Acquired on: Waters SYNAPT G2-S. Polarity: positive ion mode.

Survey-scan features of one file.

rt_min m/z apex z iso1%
0.55 663.452 2.7e4 1 39
0.55 722.507 7.8e3 - -
0.57 269.080 2.3e4 - -
0.57 832.239 2.8e3 1 79
0.57 758.219 2.7e3 - -
0.57 399.250 2.4e3 - -
0.59 271.060 1.3e5 1 12
0.59 339.052 3.5e4 - -
0.59 232.135 1.0e4 - -
0.59 139.039 4.6e3 - -
0.59 203.001 3.5e3 - -
0.59 229.016 3.4e3 - -
0.59 401.217 3.1e3 - -
0.59 209.153 3.0e3 - -
0.59 237.148 2.8e3 - -
0.59 287.091 2.7e3 - -
0.59 223.132 2.7e3 - -
0.61 216.138 2.1e5 - -
0.61 313.070 1.6e5 - -
0.61 201.115 4.8e4 - -
0.61 202.122 4.1e4 - -
0.61 144.084 3.3e4 1 18
0.61 285.075 3.1e4 - -
0.61 214.123 9.8e3 1 14
0.61 174.091 7.8e3 1 17
0.61 225.054 7.6e3 - -
0.61 173.083 7.0e3 - -
0.61 167.107 5.1e3 - -
0.61 188.107 4.7e3 1 21
0.61 204.138 4.2e3 - -
0.61 137.060 3.4e3 - -
0.63 255.065 5.4e5 1 12
0.63 323.058 7.6e4 1 13
0.63 270.079 4.8e4 1 13
0.63 243.101 4.3e4 1 14
0.63 123.044 3.9e4 1 8
0.63 190.123 3.3e4 - -
0.63 133.065 1.2e4 - -
0.63 107.049 1.2e4 - -
0.63 211.169 7.7e3 - -
0.63 409.021 4.3e3 - -
0.63 213.021 4.1e3 - -
0.63 119.085 3.9e3 - -
0.63 199.075 2.7e3 - -
0.64 234.149 1.5e5 1 12
0.64 175.148 1.0e4 - -
0.64 121.101 6.5e3 - -
0.64 193.159 6.4e3 - -
0.64 176.107 4.7e3 - -
0.64 251.162 3.7e3 - -
0.64 192.138 3.6e3 - -
0.64 105.070 3.1e3 - -
0.64 173.133 2.6e3 - -
0.64 148.076 2.4e3 - -
0.64 165.054 2.4e3 - -
0.66 164.070 2.9e4 - -
0.66 244.027 1.4e4 - -
0.66 257.080 1.1e4 1 16
0.66 230.118 9.2e3 - -
0.66 355.047 7.3e3 - -
0.66 149.060 6.0e3 - -
0.66 176.071 4.3e3 - -
0.66 198.058 3.8e3 - -
0.66 275.091 3.3e3 - -
0.66 353.031 2.9e3 - -
0.66 112.076 2.7e3 - -
0.66 193.049 2.6e3 - -
0.68 191.118 7.2e4 - -
0.68 351.016 1.6e4 1 15
0.68 337.037 1.2e4 - -
0.68 246.113 7.2e3 - -
0.68 118.065 5.5e3 - -
0.68 211.144 4.3e3 - -
0.68 105.034 4.3e3 - -
0.68 259.097 3.1e3 - -
0.68 133.052 2.6e3 - -
0.68 160.076 2.5e3 - -
0.69 134.060 3.9e5 1 7
0.69 106.065 2.3e4 - -
0.69 301.070 9.1e3 1 18
0.69 156.102 9.1e3 - -
0.69 110.060 7.7e3 - -
0.69 315.086 5.3e3 - -
0.69 116.050 4.5e3 - -
0.69 190.017 3.8e3 - -
0.69 287.054 2.4e3 - -
0.71 285.075 5.1e4 1 15
0.71 162.055 3.3e4 1 11
0.71 177.102 1.5e4 - -
0.71 166.086 4.7e3 - -
0.71 242.012 3.3e3 - -
0.71 196.097 2.8e3 - -
0.73 122.060 1.2e5 1 6
0.73 202.017 9.9e4 - -
0.73 335.021 6.2e4 - -
0.73 209.128 1.0e4 - -
0.73 190.086 6.1e3 - -
0.73 179.143 5.9e3 - -
0.73 139.074 4.4e3 - -
0.73 277.216 4.3e3 - -
